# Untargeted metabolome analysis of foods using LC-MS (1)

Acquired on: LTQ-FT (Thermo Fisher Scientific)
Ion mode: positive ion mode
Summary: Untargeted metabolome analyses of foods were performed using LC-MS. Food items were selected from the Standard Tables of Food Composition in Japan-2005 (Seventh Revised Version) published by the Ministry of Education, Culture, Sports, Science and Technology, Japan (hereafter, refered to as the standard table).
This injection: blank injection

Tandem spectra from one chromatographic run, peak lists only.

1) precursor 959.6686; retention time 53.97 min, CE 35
mass/charge,height
813.372,854
943.719,999

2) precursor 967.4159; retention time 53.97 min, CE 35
mass/charge,height
406.993,999
887.986,699
948.367,770

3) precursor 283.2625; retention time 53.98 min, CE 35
mass/charge,height
94.968,45
107.091,44
128.911,45
134.958,79
149.082,54
241.101,54
241.883,94
247.232,307
265.231,999
266.065,42

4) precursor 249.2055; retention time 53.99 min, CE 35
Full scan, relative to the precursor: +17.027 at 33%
mass/charge,height
116.850,81
172.979,999
174.987,115
231.178,107

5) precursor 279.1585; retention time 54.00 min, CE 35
mass/charge,height
149.038,254
204.848,999
221.109,82
223.088,45
261.074,344

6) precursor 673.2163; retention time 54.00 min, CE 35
mass/charge,height
581.158,239
588.079,563
618.542,836
637.417,992
656.590,627
664.599,999

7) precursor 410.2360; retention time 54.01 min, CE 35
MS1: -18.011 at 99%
mass/charge,height
211.122,186
217.060,140
268.237,226
351.685,223
357.200,175
365.112,169
375.168,280
387.814,552
392.311,999
393.168,246

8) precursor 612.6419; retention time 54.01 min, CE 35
mass/charge,height
350.992,999
355.240,397
413.119,593
418.260,907
498.548,260
531.960,649
569.029,351
571.272,375
577.540,469
594.525,296

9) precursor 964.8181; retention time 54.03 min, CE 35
mass/charge,height
442.240,999
947.369,280

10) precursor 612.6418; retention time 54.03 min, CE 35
mass/charge,height
420.738,346
438.306,765
492.410,999
549.766,327
566.745,148
574.330,641
582.479,956
594.037,119

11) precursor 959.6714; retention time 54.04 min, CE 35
mass/charge,height
458.444,200
735.152,999
788.103,314
902.903,126
923.360,457
940.499,139

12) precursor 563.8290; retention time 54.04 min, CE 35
mass/charge,height
466.997,999
470.450,425
486.300,709
503.058,493
520.771,549

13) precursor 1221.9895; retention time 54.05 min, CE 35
mass/charge,height
778.053,87
878.098,257
879.250,142
890.279,136
978.154,250
979.136,111
990.116,833
991.273,101
1090.114,999
1091.076,109

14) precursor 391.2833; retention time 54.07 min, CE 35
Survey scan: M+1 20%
mass/charge,height
149.068,999
150.005,354
167.010,382
278.986,283
280.014,566
306.325,167
331.300,153
340.932,148
357.132,171
374.209,201

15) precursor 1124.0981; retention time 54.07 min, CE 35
mass/charge,height
692.888,887
962.248,240
991.162,999

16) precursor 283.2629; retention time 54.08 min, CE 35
mass/charge,height
109.012,91
153.098,99
191.149,103
199.240,75
205.060,131
223.111,100
241.305,82
242.240,173
247.281,217
265.176,999

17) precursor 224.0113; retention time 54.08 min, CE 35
mass/charge,height
182.939,999
206.130,96
207.167,329

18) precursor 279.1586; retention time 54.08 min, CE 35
mass/charge,height
87.012,71
149.038,309
160.803,94
166.833,240
175.079,52
204.976,999
233.020,101
236.873,59
237.796,71
261.017,547

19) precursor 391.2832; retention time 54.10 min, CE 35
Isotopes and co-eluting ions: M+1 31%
mass/charge,height
114.941,423
148.882,138
150.004,669
166.983,952
279.989,474
285.043,189
328.876,205
334.210,332
375.314,999

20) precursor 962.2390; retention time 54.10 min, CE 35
mass/charge,height
469.059,129
889.580,341
896.982,999
903.944,95
923.797,129

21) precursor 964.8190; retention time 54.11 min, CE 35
mass/charge,height
565.965,552
635.805,556
681.660,540
826.249,905
947.252,999

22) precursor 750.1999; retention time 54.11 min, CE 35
mass/charge,height
387.162,235
486.150,370
570.850,215
707.905,437
713.988,442
723.653,253
732.221,999

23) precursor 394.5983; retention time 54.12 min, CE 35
mass/charge,height
122.976,271
149.969,488
333.308,402
350.244,418
363.228,999

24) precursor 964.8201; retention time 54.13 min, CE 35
mass/charge,height
306.056,279
946.775,999

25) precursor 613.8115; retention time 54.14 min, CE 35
mass/charge,height
324.255,381
468.244,519
485.358,748
517.607,367
578.154,999
579.355,368
590.286,678
594.870,503
597.262,611
605.094,685

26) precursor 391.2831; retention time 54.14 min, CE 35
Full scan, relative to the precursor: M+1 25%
mass/charge,height
138.866,230
148.966,852
179.161,148
216.866,197
235.007,659
260.844,136
271.966,230
279.110,986
280.088,999
360.934,265

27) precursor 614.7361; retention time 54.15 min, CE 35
mass/charge,height
226.802,834
466.198,502
488.205,712
501.013,589
508.730,999
572.129,922
577.895,876
586.659,453
596.068,711
597.260,403

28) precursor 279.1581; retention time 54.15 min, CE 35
mass/charge,height
132.820,225
137.047,150
149.062,658
165.043,617
166.798,382
191.091,217
196.805,273
230.926,151
233.828,215
261.198,999

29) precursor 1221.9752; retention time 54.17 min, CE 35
mass/charge,height
779.263,291
874.280,341
890.121,364
978.067,587
979.124,209
990.036,429
991.043,245
1089.996,937
1090.853,218
1221.992,999

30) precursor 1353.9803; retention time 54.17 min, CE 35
mass/charge,height
520.439,999
735.434,381

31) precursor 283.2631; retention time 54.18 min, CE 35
mass/charge,height
94.894,65
164.921,57
168.988,124
184.814,69
206.952,99
212.941,110
241.169,175
242.005,70
247.284,334
265.233,999

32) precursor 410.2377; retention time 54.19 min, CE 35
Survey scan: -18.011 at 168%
mass/charge,height
168.913,866
176.938,934
186.957,563
230.835,377
367.012,999
369.051,395
382.984,244
392.001,795
393.089,924
400.653,529

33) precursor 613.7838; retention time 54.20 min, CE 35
mass/charge,height
416.062,181
516.796,999
530.629,467
553.538,222
554.590,295
557.330,208
584.822,149
595.147,388
604.235,481

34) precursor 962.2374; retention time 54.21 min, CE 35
mass/charge,height
282.117,859
384.419,280
510.796,121
944.421,999

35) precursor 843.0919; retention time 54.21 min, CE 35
mass/charge,height
429.183,999

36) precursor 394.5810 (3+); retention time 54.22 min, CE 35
mass/charge,height
227.005,295
273.181,248
292.685,415
347.056,301
348.370,331
352.854,396
358.470,521
376.249,975
377.468,999
1059.909,451

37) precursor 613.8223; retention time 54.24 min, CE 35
mass/charge,height
436.697,411
497.664,254
549.838,599
572.946,207
579.268,607
595.207,559
596.450,192
597.056,707
604.682,999
611.073,475

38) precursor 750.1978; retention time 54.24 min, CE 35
mass/charge,height
732.875,999

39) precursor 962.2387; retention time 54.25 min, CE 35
mass/charge,height
598.233,698
838.016,569
926.434,999

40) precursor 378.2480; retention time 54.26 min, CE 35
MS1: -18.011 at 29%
mass/charge,height
241.246,193
289.148,348
329.333,340
337.110,193
343.206,400
357.387,691
358.132,266
361.121,999
369.093,646
375.130,427

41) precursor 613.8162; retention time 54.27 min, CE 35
mass/charge,height
534.092,259
569.039,473
570.459,595
596.220,999

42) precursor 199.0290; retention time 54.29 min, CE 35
mass/charge,height
81.082,125
82.929,122
96.919,127
99.991,73
107.025,157
110.933,174
139.089,84
157.843,999
163.060,118
180.950,472

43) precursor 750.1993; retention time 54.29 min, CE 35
mass/charge,height
389.023,124
465.979,190
494.231,79
658.885,124
688.512,212
689.672,999
714.187,212
718.882,300

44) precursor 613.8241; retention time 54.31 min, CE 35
mass/charge,height
400.936,999
573.223,587

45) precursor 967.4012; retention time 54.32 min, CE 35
mass/charge,height
834.842,911
869.335,314
900.886,999
920.788,204
928.620,712
946.348,388
962.795,483

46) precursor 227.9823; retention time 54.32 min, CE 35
mass/charge,height
186.911,999
210.176,98

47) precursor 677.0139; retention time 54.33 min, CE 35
mass/charge,height
300.311,999
403.063,301
505.325,675
586.077,340
616.618,305
623.466,822
657.941,181
658.787,216
660.282,312

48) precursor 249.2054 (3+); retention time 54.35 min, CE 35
mass/charge,height
101.048,71
114.727,457
116.901,66
172.345,102
173.028,999
174.874,170
191.091,58
231.042,144

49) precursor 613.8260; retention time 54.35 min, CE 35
mass/charge,height
322.995,479
358.242,611
476.852,319
529.698,382
551.159,680
553.419,406
556.889,999
567.062,355
577.179,897
580.793,621

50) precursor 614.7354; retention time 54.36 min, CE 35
mass/charge,height
353.056,703
454.286,350
475.007,96
578.300,187
587.791,246
595.939,999
596.817,552

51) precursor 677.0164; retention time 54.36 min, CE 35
mass/charge,height
317.371,132
498.825,261
501.720,88
569.595,265
635.548,258
636.769,214
641.305,999
645.768,178
651.003,182
673.074,225

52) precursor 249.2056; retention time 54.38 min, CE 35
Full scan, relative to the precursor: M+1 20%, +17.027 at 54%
mass/charge,height
100.902,66
114.934,160
172.893,999
174.822,138
203.036,41
231.184,105

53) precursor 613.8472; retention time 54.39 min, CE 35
mass/charge,height
319.200,575
410.279,227
517.160,303
567.481,302
568.304,232
578.082,200
588.764,999
595.086,341
596.396,456
598.886,570

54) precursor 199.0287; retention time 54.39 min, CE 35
mass/charge,height
82.960,195
94.975,136
106.987,158
110.911,141
121.024,142
128.097,85
157.098,100
157.912,999
163.103,167
181.030,510

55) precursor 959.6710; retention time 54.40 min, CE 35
mass/charge,height
612.013,555
687.940,361
786.419,865
898.036,999
907.571,583

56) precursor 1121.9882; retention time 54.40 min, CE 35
mass/charge,height
766.037,77
778.185,145
790.278,64
858.053,50
878.119,204
890.132,304
969.667,51
990.023,999
991.337,59

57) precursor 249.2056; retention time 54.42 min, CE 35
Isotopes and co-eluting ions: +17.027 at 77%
mass/charge,height
114.945,217
116.915,50
172.898,999
175.150,109
230.935,103

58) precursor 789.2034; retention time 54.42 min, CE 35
mass/charge,height
373.386,308
678.418,268
683.198,999

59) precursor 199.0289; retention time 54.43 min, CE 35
mass/charge,height
78.958,75
83.053,157
96.990,93
100.058,97
107.015,81
124.152,93
135.122,95
157.870,999
163.020,83
181.004,485

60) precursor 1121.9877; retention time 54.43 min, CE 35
mass/charge,height
777.901,135
785.518,84
790.100,165
877.977,186
879.219,111
890.084,567
970.151,80
990.094,999
991.159,534
1121.979,544
